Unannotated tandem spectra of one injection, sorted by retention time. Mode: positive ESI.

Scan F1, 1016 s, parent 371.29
peak 132.94 0.974 / peak 175.04 0.044 / peak 176.98 1.000 / peak 221.19 0.295 / peak 239.17 0.047 / peak 265.16 0.371 / peak 283.25 0.434 / peak 309.23 0.085 / peak 327.28 0.411 / peak 353.27 0.197

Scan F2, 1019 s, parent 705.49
peak 221.07 0.124 / peak 247.23 0.226 / peak 291.27 1.000 / peak 299.18 0.129 / peak 309.25 0.162 / peak 335.27 0.298 / peak 573.54 0.177 / peak 579.41 0.188 / peak 617.33 0.208 / peak 661.56 0.219

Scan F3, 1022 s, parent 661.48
peak 235.16 0.173 / peak 247.11 0.244 / peak 291.34 1.000 / peak 309.27 0.154 / peak 335.24 0.371 / peak 353.25 0.142 / peak 441.44 0.122 / peak 535.46 0.360 / peak 573.48 0.287 / peak 617.60 0.341

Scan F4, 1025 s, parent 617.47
peak 235.17 0.151 / peak 247.18 0.305 / peak 291.31 1.000 / peak 299.26 0.220 / peak 309.20 0.137 / peak 317.21 0.155 / peak 335.29 0.448 / peak 491.29 0.509 / peak 529.40 0.263 / peak 573.45 0.225

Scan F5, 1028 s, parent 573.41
peak 235.12 0.134 / peak 247.26 0.116 / peak 255.12 0.082 / peak 291.26 1.000 / peak 317.29 0.070 / peak 335.24 0.256 / peak 359.30 0.101 / peak 447.33 0.587 / peak 485.41 0.193 / peak 529.43 0.166

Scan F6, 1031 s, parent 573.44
peak 177.04 0.096 / peak 235.15 0.125 / peak 247.21 0.143 / peak 255.18 0.112 / peak 291.21 1.000 / peak 335.35 0.225 / peak 359.25 0.096 / peak 447.37 0.496 / peak 485.42 0.172 / peak 529.50 0.158

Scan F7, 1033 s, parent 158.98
peak 104.91 0.087 / peak 116.89 0.296 / peak 118.94 0.025 / peak 131.01 1.000 / peak 141.97 0.041 / peak 144.04 0.151 / peak 159.10 0.049

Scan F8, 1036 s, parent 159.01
peak 96.82 0.026 / peak 104.95 0.078 / peak 116.95 0.280 / peak 130.96 1.000 / peak 142.03 0.066 / peak 144.03 0.120 / peak 159.11 0.030

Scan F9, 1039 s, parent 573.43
peak 177.02 0.132 / peak 235.17 0.161 / peak 247.18 0.133 / peak 255.10 0.100 / peak 291.29 1.000 / peak 335.30 0.186 / peak 359.30 0.147 / peak 447.40 0.806 / peak 485.35 0.135 / peak 529.38 0.116

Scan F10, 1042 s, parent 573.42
peak 177.04 0.104 / peak 235.17 0.187 / peak 247.31 0.121 / peak 255.23 0.160 / peak 291.30 1.000 / peak 335.23 0.210 / peak 359.22 0.182 / peak 447.30 0.811 / peak 485.43 0.165 / peak 529.40 0.105

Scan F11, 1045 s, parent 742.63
peak 447.36 0.025 / peak 449.40 0.230 / peak 461.39 0.116 / peak 621.59 0.027 / peak 639.59 0.181 / peak 657.49 0.970 / peak 674.98 0.081 / peak 675.58 1.000 / peak 689.50 0.029 / peak 707.56 0.020

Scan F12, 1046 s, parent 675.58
peak 265.25 0.036 / peak 349.31 0.028 / peak 405.25 0.054 / peak 449.34 0.159 / peak 461.32 0.117 / peak 515.50 0.069 / peak 603.52 0.044 / peak 621.62 0.135 / peak 639.51 0.248 / peak 657.59 1.000

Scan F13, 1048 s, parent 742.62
peak 449.39 0.229 / peak 461.43 0.087 / peak 621.61 0.035 / peak 639.57 0.172 / peak 657.51 0.878 / peak 675.51 1.000 / peak 689.47 0.028 / peak 693.61 0.028 / peak 707.47 0.022

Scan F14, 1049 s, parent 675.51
peak 265.27 0.031 / peak 331.35 0.020 / peak 405.30 0.046 / peak 449.40 0.105 / peak 461.52 0.117 / peak 497.36 0.024 / peak 515.42 0.068 / peak 621.51 0.097 / peak 639.55 0.246 / peak 657.59 1.000

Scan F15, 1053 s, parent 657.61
peak 429.50 0.071 / peak 433.48 0.048 / peak 443.50 0.080 / peak 449.44 0.113 / peak 469.50 0.048 / peak 595.51 0.042 / peak 603.66 0.130 / peak 613.70 0.043 / peak 621.45 0.153 / peak 639.56 1.000

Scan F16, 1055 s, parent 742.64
peak 349.24 0.022 / peak 449.33 0.213 / peak 461.42 0.090 / peak 621.58 0.035 / peak 639.48 0.176 / peak 657.52 0.929 / peak 675.47 1.000 / peak 689.51 0.039 / peak 693.65 0.025 / peak 707.45 0.023

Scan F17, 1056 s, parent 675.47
peak 265.16 0.034 / peak 387.36 0.026 / peak 405.41 0.050 / peak 447.37 0.037 / peak 449.28 0.113 / peak 461.41 0.115 / peak 515.51 0.068 / peak 621.54 0.088 / peak 639.55 0.290 / peak 657.50 1.000

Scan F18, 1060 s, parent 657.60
peak 329.43 0.055 / peak 381.51 0.050 / peak 429.39 0.070 / peak 449.38 0.049 / peak 455.51 0.049 / peak 469.36 0.046 / peak 595.63 0.114 / peak 603.59 0.066 / peak 621.52 0.250 / peak 639.63 1.000

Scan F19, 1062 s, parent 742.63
peak 447.45 0.023 / peak 449.33 0.214 / peak 461.44 0.090 / peak 531.35 0.023 / peak 621.61 0.042 / peak 639.52 0.141 / peak 657.52 0.983 / peak 675.47 1.000 / peak 689.51 0.023 / peak 693.48 0.026

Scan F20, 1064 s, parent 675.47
peak 265.09 0.041 / peak 405.26 0.037 / peak 449.37 0.085 / peak 461.46 0.141 / peak 487.34 0.024 / peak 515.44 0.043 / peak 621.62 0.091 / peak 639.49 0.277 / peak 657.63 1.000

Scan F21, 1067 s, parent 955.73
peak 403.51 0.035 / peak 425.50 0.053 / peak 497.42 0.041 / peak 515.62 0.077 / peak 621.52 0.084 / peak 639.58 0.157 / peak 657.66 0.077 / peak 741.58 0.334 / peak 771.75 0.036 / peak 937.83 1.000

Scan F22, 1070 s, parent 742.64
peak 349.32 0.025 / peak 407.42 0.026 / peak 449.41 0.232 / peak 461.43 0.100 / peak 621.62 0.049 / peak 639.51 0.157 / peak 657.49 0.971 / peak 675.49 1.000 / peak 689.60 0.024 / peak 707.49 0.029

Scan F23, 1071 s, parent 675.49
peak 265.09 0.043 / peak 405.17 0.029 / peak 447.50 0.022 / peak 449.43 0.078 / peak 461.35 0.119 / peak 515.46 0.070 / peak 603.54 0.032 / peak 621.49 0.102 / peak 639.52 0.256 / peak 657.51 1.000

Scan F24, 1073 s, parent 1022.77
peak 443.44 0.112 / peak 449.38 0.459 / peak 621.52 0.490 / peak 639.53 0.888 / peak 657.62 1.000 / peak 671.63 0.142 / peak 741.64 0.630 / peak 937.81 0.894 / peak 955.74 0.907 / peak 973.78 0.123

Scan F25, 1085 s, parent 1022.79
peak 443.41 0.094 / peak 449.39 0.397 / peak 621.49 0.389 / peak 639.56 0.900 / peak 657.54 1.000 / peak 671.64 0.125 / peak 741.57 0.528 / peak 937.72 0.792 / peak 955.73 0.997 / peak 973.79 0.092

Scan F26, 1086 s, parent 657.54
peak 429.41 0.062 / peak 449.48 0.177 / peak 451.48 0.045 / peak 469.33 0.043 / peak 487.55 0.062 / peak 513.45 0.114 / peak 579.64 0.044 / peak 603.59 0.083 / peak 621.76 0.046 / peak 639.54 1.000

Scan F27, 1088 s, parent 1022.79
peak 429.41 0.077 / peak 443.46 0.082 / peak 449.27 0.439 / peak 621.65 0.423 / peak 639.53 0.724 / peak 657.61 0.993 / peak 741.69 0.499 / peak 937.81 0.666 / peak 955.78 1.000 / peak 973.80 0.075

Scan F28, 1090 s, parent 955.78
peak 301.24 0.045 / peak 343.23 0.045 / peak 477.38 0.039 / peak 531.63 0.034 / peak 603.44 0.068 / peak 621.59 0.260 / peak 639.60 0.275 / peak 657.60 0.099 / peak 741.58 0.415 / peak 937.73 1.000

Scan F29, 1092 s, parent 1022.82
peak 443.48 0.099 / peak 449.34 0.497 / peak 621.60 0.468 / peak 639.53 0.964 / peak 657.63 1.000 / peak 671.61 0.106 / peak 741.64 0.498 / peak 937.73 0.702 / peak 955.71 0.862 / peak 973.68 0.136

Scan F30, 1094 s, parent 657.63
peak 429.30 0.098 / peak 443.47 0.057 / peak 449.43 0.072 / peak 451.41 0.054 / peak 513.52 0.086 / peak 577.37 0.053 / peak 595.64 0.096 / peak 613.66 0.128 / peak 621.60 0.123 / peak 639.47 1.000

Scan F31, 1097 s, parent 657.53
peak 389.39 0.069 / peak 425.56 0.078 / peak 443.52 0.115 / peak 449.44 0.053 / peak 469.61 0.108 / peak 487.57 0.074 / peak 595.63 0.060 / peak 613.65 0.125 / peak 621.53 0.154 / peak 639.67 1.000

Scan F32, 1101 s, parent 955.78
peak 443.34 0.045 / peak 497.64 0.047 / peak 515.47 0.044 / peak 533.46 0.034 / peak 621.59 0.160 / peak 639.56 0.181 / peak 657.62 0.074 / peak 741.75 0.372 / peak 937.22 0.081 / peak 937.87 1.000

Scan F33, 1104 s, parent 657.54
peak 246.98 0.052 / peak 389.34 0.061 / peak 391.46 0.050 / peak 411.38 0.060 / peak 443.37 0.075 / peak 449.31 0.103 / peak 513.47 0.051 / peak 613.64 0.119 / peak 621.72 0.189 / peak 639.47 1.000

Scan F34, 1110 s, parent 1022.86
peak 443.36 0.094 / peak 449.40 0.448 / peak 621.50 0.392 / peak 639.54 0.810 / peak 657.55 1.000 / peak 671.59 0.132 / peak 741.65 0.443 / peak 937.70 0.659 / peak 955.72 0.826 / peak 973.78 0.108

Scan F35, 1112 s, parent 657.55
peak 385.37 0.046 / peak 425.40 0.051 / peak 449.37 0.142 / peak 469.09 0.042 / peak 511.36 0.053 / peak 513.55 0.043 / peak 577.63 0.068 / peak 613.53 0.076 / peak 621.59 0.289 / peak 639.57 1.000

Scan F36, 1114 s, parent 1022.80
peak 449.41 0.493 / peak 515.52 0.092 / peak 621.57 0.427 / peak 639.54 1.000 / peak 657.53 0.991 / peak 671.59 0.103 / peak 741.64 0.441 / peak 937.84 0.741 / peak 955.69 0.964 / peak 973.90 0.096

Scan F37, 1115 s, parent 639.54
peak 317.29 0.083 / peak 453.27 0.087 / peak 495.23 0.084 / peak 513.44 0.067 / peak 559.55 0.068 / peak 577.52 0.168 / peak 595.73 0.301 / peak 603.46 0.116 / peak 621.03 0.097 / peak 621.69 1.000

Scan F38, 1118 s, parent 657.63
peak 273.32 0.060 / peak 301.19 0.054 / peak 339.26 0.064 / peak 425.33 0.074 / peak 435.48 0.057 / peak 443.45 0.106 / peak 531.48 0.051 / peak 595.61 0.053 / peak 621.49 0.291 / peak 639.49 1.000

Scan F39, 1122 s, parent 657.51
peak 301.32 0.070 / peak 389.24 0.096 / peak 429.36 0.065 / peak 443.45 0.113 / peak 449.45 0.139 / peak 513.49 0.080 / peak 595.40 0.074 / peak 603.64 0.075 / peak 621.62 0.160 / peak 639.51 1.000

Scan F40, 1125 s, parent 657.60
peak 409.64 0.047 / peak 425.39 0.045 / peak 429.40 0.053 / peak 443.39 0.055 / peak 449.47 0.125 / peak 531.49 0.044 / peak 577.65 0.048 / peak 595.46 0.060 / peak 621.63 0.219 / peak 639.54 1.000

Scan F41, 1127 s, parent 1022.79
peak 449.30 0.492 / peak 621.54 0.478 / peak 639.53 0.985 / peak 653.60 0.103 / peak 657.54 0.947 / peak 671.63 0.110 / peak 741.64 0.483 / peak 937.76 0.761 / peak 955.65 1.000 / peak 973.84 0.109

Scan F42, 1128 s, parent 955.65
peak 425.59 0.074 / peak 439.50 0.047 / peak 515.37 0.028 / peak 545.26 0.028 / peak 603.53 0.054 / peak 621.58 0.040 / peak 639.63 0.176 / peak 657.63 0.092 / peak 741.59 0.408 / peak 937.79 1.000

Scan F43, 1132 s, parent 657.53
peak 319.37 0.051 / peak 425.32 0.056 / peak 429.39 0.077 / peak 443.33 0.077 / peak 449.36 0.107 / peak 451.31 0.059 / peak 469.17 0.076 / peak 515.12 0.056 / peak 621.62 0.176 / peak 639.58 1.000

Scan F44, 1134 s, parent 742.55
peak 449.33 0.125 / peak 461.34 0.032 / peak 621.65 0.021 / peak 639.50 0.104 / peak 657.49 0.695 / peak 675.50 1.000 / peak 689.50 0.036 / peak 707.26 0.033

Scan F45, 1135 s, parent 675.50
peak 265.23 0.057 / peak 331.29 0.028 / peak 405.42 0.062 / peak 449.45 0.114 / peak 461.45 0.039 / peak 515.43 0.075 / peak 603.65 0.044 / peak 621.57 0.105 / peak 639.58 0.329 / peak 657.50 1.000

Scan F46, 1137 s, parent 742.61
peak 449.42 0.117 / peak 621.53 0.021 / peak 639.49 0.088 / peak 657.52 0.647 / peak 675.48 1.000 / peak 689.51 0.033 / peak 707.38 0.032

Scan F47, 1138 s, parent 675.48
peak 265.28 0.068 / peak 331.29 0.025 / peak 405.25 0.058 / peak 449.30 0.147 / peak 461.38 0.059 / peak 515.50 0.092 / peak 603.54 0.038 / peak 621.57 0.116 / peak 639.61 0.329 / peak 657.57 1.000

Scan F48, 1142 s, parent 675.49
peak 265.26 0.068 / peak 349.22 0.028 / peak 405.34 0.057 / peak 449.39 0.122 / peak 461.36 0.074 / peak 515.49 0.081 / peak 603.59 0.034 / peak 621.49 0.128 / peak 639.50 0.305 / peak 657.52 1.000

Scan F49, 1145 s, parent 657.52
peak 301.41 0.083 / peak 335.33 0.071 / peak 389.34 0.097 / peak 425.29 0.119 / peak 469.45 0.107 / peak 547.48 0.091 / peak 577.75 0.105 / peak 595.54 0.100 / peak 621.51 0.264 / peak 639.59 1.000

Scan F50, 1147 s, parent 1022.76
peak 429.40 0.097 / peak 449.30 0.420 / peak 515.39 0.096 / peak 621.61 0.436 / peak 639.52 0.784 / peak 657.56 0.937 / peak 741.68 0.489 / peak 937.73 0.768 / peak 955.70 1.000 / peak 973.78 0.084

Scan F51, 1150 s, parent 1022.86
peak 449.40 0.396 / peak 515.38 0.096 / peak 621.63 0.428 / peak 639.63 0.798 / peak 657.54 1.000 / peak 671.62 0.104 / peak 741.62 0.424 / peak 937.73 0.648 / peak 955.69 0.853 / peak 973.81 0.091

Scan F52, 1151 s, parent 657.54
peak 291.15 0.063 / peak 425.48 0.109 / peak 429.39 0.130 / peak 443.34 0.130 / peak 449.44 0.076 / peak 469.58 0.077 / peak 603.73 0.077 / peak 613.63 0.070 / peak 621.73 0.221 / peak 639.65 1.000

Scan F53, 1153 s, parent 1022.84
peak 449.31 0.586 / peak 621.62 0.502 / peak 639.60 0.926 / peak 653.62 0.126 / peak 657.51 0.969 / peak 671.66 0.155 / peak 741.64 0.615 / peak 937.83 0.769 / peak 955.69 1.000 / peak 973.80 0.110

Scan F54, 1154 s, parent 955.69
peak 301.13 0.033 / peak 319.23 0.025 / peak 425.49 0.036 / peak 577.73 0.035 / peak 621.53 0.065 / peak 639.65 0.132 / peak 657.55 0.069 / peak 741.64 0.307 / peak 919.54 0.039 / peak 937.84 1.000

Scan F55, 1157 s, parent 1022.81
peak 449.39 0.474 / peak 621.59 0.406 / peak 639.62 0.763 / peak 653.64 0.077 / peak 657.53 1.000 / peak 671.66 0.109 / peak 741.61 0.431 / peak 937.72 0.636 / peak 955.77 0.917 / peak 973.74 0.081

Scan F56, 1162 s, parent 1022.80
peak 449.44 0.442 / peak 515.53 0.080 / peak 621.54 0.420 / peak 639.65 0.869 / peak 657.58 1.000 / peak 671.56 0.110 / peak 741.71 0.537 / peak 937.77 0.763 / peak 955.72 0.936 / peak 973.76 0.141

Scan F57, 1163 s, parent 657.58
peak 245.23 0.042 / peak 429.53 0.133 / peak 443.51 0.137 / peak 449.39 0.049 / peak 487.51 0.042 / peak 513.46 0.087 / peak 595.53 0.047 / peak 613.50 0.047 / peak 621.57 0.141 / peak 639.64 1.000

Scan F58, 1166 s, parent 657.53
peak 333.37 0.039 / peak 425.45 0.098 / peak 429.56 0.067 / peak 443.53 0.119 / peak 469.40 0.054 / peak 487.34 0.069 / peak 513.50 0.057 / peak 595.68 0.071 / peak 621.55 0.126 / peak 639.53 1.000

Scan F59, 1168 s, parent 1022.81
peak 449.41 0.446 / peak 515.43 0.092 / peak 621.54 0.463 / peak 639.61 0.887 / peak 657.55 1.000 / peak 671.61 0.103 / peak 741.63 0.562 / peak 937.80 0.746 / peak 955.69 0.971 / peak 973.86 0.100

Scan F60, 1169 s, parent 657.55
peak 237.05 0.040 / peak 331.15 0.059 / peak 389.55 0.042 / peak 425.39 0.044 / peak 429.40 0.065 / peak 443.48 0.047 / peak 449.35 0.141 / peak 595.79 0.047 / peak 621.66 0.107 / peak 639.61 1.000

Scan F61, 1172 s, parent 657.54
peak 383.33 0.061 / peak 425.46 0.048 / peak 443.45 0.078 / peak 449.39 0.114 / peak 469.47 0.081 / peak 513.49 0.071 / peak 531.39 0.088 / peak 613.82 0.072 / peak 621.59 0.150 / peak 639.61 1.000

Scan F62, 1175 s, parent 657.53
peak 317.19 0.070 / peak 429.52 0.119 / peak 443.38 0.065 / peak 449.43 0.094 / peak 513.39 0.071 / peak 547.32 0.051 / peak 595.57 0.066 / peak 603.51 0.100 / peak 621.65 0.261 / peak 639.59 1.000

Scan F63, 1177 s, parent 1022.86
peak 449.38 0.516 / peak 515.38 0.093 / peak 621.50 0.402 / peak 639.60 0.852 / peak 657.51 1.000 / peak 671.70 0.116 / peak 741.61 0.465 / peak 937.72 0.700 / peak 955.77 0.951 / peak 973.76 0.129

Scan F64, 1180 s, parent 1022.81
peak 449.35 0.479 / peak 603.59 0.084 / peak 621.55 0.374 / peak 639.58 0.764 / peak 657.56 1.000 / peak 671.53 0.141 / peak 741.66 0.529 / peak 937.73 0.724 / peak 955.70 0.940 / peak 973.83 0.101

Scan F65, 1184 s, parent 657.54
peak 353.21 0.056 / peak 389.38 0.082 / peak 425.45 0.083 / peak 429.52 0.097 / peak 446.03 0.058 / peak 449.46 0.120 / peak 469.60 0.084 / peak 513.43 0.150 / peak 621.50 0.236 / peak 639.68 1.000

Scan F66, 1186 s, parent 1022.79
peak 449.32 0.461 / peak 621.62 0.396 / peak 639.50 0.838 / peak 653.58 0.080 / peak 657.53 1.000 / peak 671.63 0.079 / peak 741.63 0.495 / peak 937.76 0.617 / peak 955.68 0.933 / peak 973.78 0.102

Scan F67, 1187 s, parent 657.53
peak 331.30 0.039 / peak 425.52 0.044 / peak 429.40 0.041 / peak 443.34 0.073 / peak 485.51 0.058 / peak 513.48 0.139 / peak 515.80 0.093 / peak 531.58 0.042 / peak 621.52 0.272 / peak 639.56 1.000

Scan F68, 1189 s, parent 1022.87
peak 449.37 0.391 / peak 515.42 0.084 / peak 621.63 0.426 / peak 639.51 0.857 / peak 657.54 1.000 / peak 671.58 0.115 / peak 741.71 0.482 / peak 937.74 0.837 / peak 955.72 0.979 / peak 973.82 0.134

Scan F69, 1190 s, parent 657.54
peak 331.52 0.057 / peak 425.47 0.124 / peak 429.52 0.073 / peak 443.60 0.070 / peak 497.32 0.058 / peak 531.52 0.068 / peak 595.41 0.057 / peak 613.67 0.050 / peak 621.55 0.168 / peak 639.66 1.000

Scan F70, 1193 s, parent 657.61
peak 425.49 0.036 / peak 429.35 0.056 / peak 443.34 0.112 / peak 449.42 0.115 / peak 469.64 0.038 / peak 513.49 0.091 / peak 595.61 0.054 / peak 613.75 0.066 / peak 621.48 0.230 / peak 639.67 1.000

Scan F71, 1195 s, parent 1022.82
peak 449.39 0.484 / peak 515.42 0.073 / peak 621.58 0.494 / peak 639.50 0.779 / peak 657.56 1.000 / peak 671.57 0.116 / peak 741.64 0.502 / peak 937.73 0.733 / peak 955.68 0.922 / peak 973.85 0.106

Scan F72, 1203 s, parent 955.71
peak 301.16 0.042 / peak 425.60 0.058 / peak 453.77 0.055 / peak 555.49 0.048 / peak 603.61 0.061 / peak 621.50 0.186 / peak 639.51 0.176 / peak 657.62 0.053 / peak 741.66 0.505 / peak 937.77 1.000

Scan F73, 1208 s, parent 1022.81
peak 449.33 0.503 / peak 603.41 0.134 / peak 621.60 0.452 / peak 639.53 0.869 / peak 657.61 0.967 / peak 671.62 0.130 / peak 741.62 0.572 / peak 937.77 0.698 / peak 955.72 1.000 / peak 973.82 0.121

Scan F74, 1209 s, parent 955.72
peak 403.59 0.051 / peak 425.33 0.054 / peak 497.62 0.047 / peak 515.38 0.040 / peak 621.64 0.106 / peak 639.68 0.157 / peak 657.60 0.038 / peak 671.70 0.049 / peak 741.56 0.267 / peak 937.82 1.000

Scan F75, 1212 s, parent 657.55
peak 293.27 0.045 / peak 331.56 0.050 / peak 429.49 0.051 / peak 451.51 0.073 / peak 453.57 0.089 / peak 513.47 0.071 / peak 565.54 0.105 / peak 603.44 0.052 / peak 621.51 0.154 / peak 639.64 1.000

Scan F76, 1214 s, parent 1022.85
peak 443.43 0.096 / peak 449.42 0.441 / peak 621.53 0.440 / peak 639.53 0.971 / peak 657.61 1.000 / peak 671.67 0.109 / peak 741.68 0.501 / peak 937.71 0.804 / peak 955.69 0.881 / peak 973.76 0.149

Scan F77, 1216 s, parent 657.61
peak 387.42 0.049 / peak 393.39 0.043 / peak 425.61 0.059 / peak 431.44 0.054 / peak 443.37 0.109 / peak 449.63 0.102 / peak 469.41 0.057 / peak 547.58 0.049 / peak 621.59 0.166 / peak 639.59 1.000

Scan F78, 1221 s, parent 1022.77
peak 449.33 0.480 / peak 603.63 0.080 / peak 621.57 0.493 / peak 639.51 0.798 / peak 657.51 1.000 / peak 671.50 0.085 / peak 741.61 0.553 / peak 937.70 0.729 / peak 955.77 0.905 / peak 973.74 0.116

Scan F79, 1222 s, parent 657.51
peak 248.96 0.060 / peak 389.43 0.107 / peak 407.40 0.068 / peak 425.24 0.129 / peak 443.47 0.127 / peak 449.32 0.185 / peak 513.34 0.092 / peak 595.48 0.119 / peak 621.60 0.151 / peak 639.60 1.000

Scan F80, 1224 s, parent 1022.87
peak 449.41 0.483 / peak 621.55 0.489 / peak 639.55 0.970 / peak 653.56 0.162 / peak 657.63 1.000 / peak 671.67 0.110 / peak 741.69 0.535 / peak 937.70 0.764 / peak 955.71 0.841 / peak 973.82 0.122

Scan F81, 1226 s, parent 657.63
peak 319.33 0.049 / peak 425.45 0.086 / peak 429.46 0.048 / peak 443.40 0.122 / peak 449.43 0.084 / peak 469.38 0.089 / peak 531.34 0.048 / peak 603.73 0.099 / peak 621.64 0.267 / peak 639.61 1.000

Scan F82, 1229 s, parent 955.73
peak 331.52 0.038 / peak 425.37 0.065 / peak 479.28 0.061 / peak 497.43 0.064 / peak 621.57 0.144 / peak 639.59 0.226 / peak 653.58 0.047 / peak 657.53 0.075 / peak 741.65 0.251 / peak 937.82 1.000

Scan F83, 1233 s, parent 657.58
peak 425.39 0.060 / peak 443.46 0.117 / peak 449.40 0.099 / peak 451.60 0.081 / peak 453.27 0.079 / peak 515.48 0.085 / peak 577.69 0.075 / peak 613.49 0.061 / peak 621.60 0.177 / peak 639.57 1.000

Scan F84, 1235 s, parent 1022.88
peak 449.46 0.411 / peak 621.55 0.422 / peak 639.60 0.814 / peak 653.62 0.113 / peak 657.61 1.000 / peak 671.62 0.102 / peak 741.70 0.437 / peak 937.82 0.691 / peak 955.72 0.948 / peak 973.78 0.105

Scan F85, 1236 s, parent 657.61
peak 257.51 0.040 / peak 425.70 0.054 / peak 429.50 0.067 / peak 443.47 0.135 / peak 449.37 0.156 / peak 493.50 0.039 / peak 595.54 0.098 / peak 613.68 0.050 / peak 621.46 0.193 / peak 639.63 1.000

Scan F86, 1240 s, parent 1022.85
peak 429.40 0.096 / peak 443.45 0.107 / peak 449.42 0.541 / peak 621.59 0.482 / peak 639.63 0.863 / peak 657.57 1.000 / peak 671.53 0.128 / peak 741.70 0.492 / peak 937.78 0.825 / peak 955.70 0.962

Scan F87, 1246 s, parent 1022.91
peak 449.34 0.425 / peak 515.51 0.090 / peak 621.52 0.408 / peak 639.56 0.736 / peak 657.52 0.936 / peak 671.57 0.122 / peak 741.65 0.434 / peak 937.79 0.522 / peak 955.77 1.000 / peak 973.79 0.117

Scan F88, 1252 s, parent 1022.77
peak 449.43 0.542 / peak 621.52 0.516 / peak 639.59 0.972 / peak 653.63 0.090 / peak 657.61 1.000 / peak 671.50 0.100 / peak 741.75 0.535 / peak 937.73 0.771 / peak 955.67 0.985 / peak 973.72 0.126

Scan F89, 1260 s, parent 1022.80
peak 449.45 0.439 / peak 515.46 0.066 / peak 595.61 0.082 / peak 621.63 0.290 / peak 639.55 0.739 / peak 657.55 0.867 / peak 671.69 0.134 / peak 741.66 0.381 / peak 937.82 0.498 / peak 955.73 1.000

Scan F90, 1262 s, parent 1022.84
peak 443.39 0.109 / peak 449.28 0.496 / peak 621.61 0.568 / peak 639.51 0.962 / peak 653.50 0.105 / peak 657.58 0.956 / peak 741.64 0.526 / peak 937.66 0.523 / peak 955.78 1.000 / peak 973.74 0.117

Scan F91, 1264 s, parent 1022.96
peak 443.41 0.090 / peak 449.41 0.365 / peak 621.58 0.298 / peak 639.58 0.762 / peak 653.70 0.152 / peak 657.60 1.000 / peak 741.61 0.435 / peak 759.63 0.090 / peak 937.71 0.574 / peak 955.69 0.852

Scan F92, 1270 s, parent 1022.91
peak 443.42 0.124 / peak 449.35 0.499 / peak 621.62 0.346 / peak 639.64 0.861 / peak 657.58 1.000 / peak 671.64 0.137 / peak 741.54 0.590 / peak 937.71 0.583 / peak 955.80 0.829 / peak 973.76 0.108

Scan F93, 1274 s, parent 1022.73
peak 431.30 0.130 / peak 449.46 0.433 / peak 621.51 0.587 / peak 639.54 0.868 / peak 657.56 1.000 / peak 671.52 0.137 / peak 741.70 0.500 / peak 937.76 0.595 / peak 955.73 0.959 / peak 973.76 0.104

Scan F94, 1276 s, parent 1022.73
peak 429.42 0.117 / peak 449.41 0.707 / peak 621.62 0.482 / peak 639.61 1.000 / peak 657.60 0.982 / peak 671.63 0.101 / peak 741.64 0.607 / peak 937.81 0.812 / peak 955.20 0.108 / peak 955.83 0.872

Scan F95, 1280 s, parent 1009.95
peak 585.71 0.116 / peak 629.53 0.194 / peak 667.62 0.152 / peak 711.66 1.000 / peak 712.66 0.260 / peak 729.66 0.193 / peak 965.86 0.552 / peak 966.86 0.350 / peak 977.88 0.232 / peak 979.02 0.090

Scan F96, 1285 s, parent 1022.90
peak 429.46 0.116 / peak 449.50 0.415 / peak 621.57 0.473 / peak 639.57 1.000 / peak 657.54 0.865 / peak 671.58 0.078 / peak 741.74 0.469 / peak 937.91 0.600 / peak 955.81 0.599 / peak 973.76 0.117

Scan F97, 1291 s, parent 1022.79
peak 443.41 0.146 / peak 449.40 0.421 / peak 497.53 0.084 / peak 621.61 0.432 / peak 639.65 0.758 / peak 657.62 1.000 / peak 741.60 0.668 / peak 937.29 0.152 / peak 937.92 0.605 / peak 955.79 0.907

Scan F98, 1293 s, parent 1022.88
peak 431.49 0.102 / peak 449.44 0.325 / peak 515.25 0.176 / peak 621.51 0.546 / peak 639.61 1.000 / peak 657.58 0.880 / peak 671.59 0.101 / peak 741.87 0.431 / peak 937.78 0.778 / peak 955.65 0.951

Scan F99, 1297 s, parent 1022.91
peak 449.27 0.528 / peak 603.67 0.119 / peak 621.59 0.383 / peak 639.60 0.746 / peak 653.58 0.128 / peak 657.54 1.000 / peak 741.68 0.537 / peak 937.78 0.780 / peak 955.84 0.906 / peak 973.88 0.118

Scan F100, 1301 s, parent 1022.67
peak 429.38 0.115 / peak 449.32 0.441 / peak 621.47 0.322 / peak 639.65 0.802 / peak 657.57 1.000 / peak 671.63 0.160 / peak 741.58 0.577 / peak 937.76 0.647 / peak 955.84 0.946 / peak 973.63 0.069

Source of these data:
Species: Celastrus orbiculatus
Acquired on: Thermo LTQ
Data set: 20200424 Celastrace orbiculatus CBNU
Keywords: Dihydroagarofuran
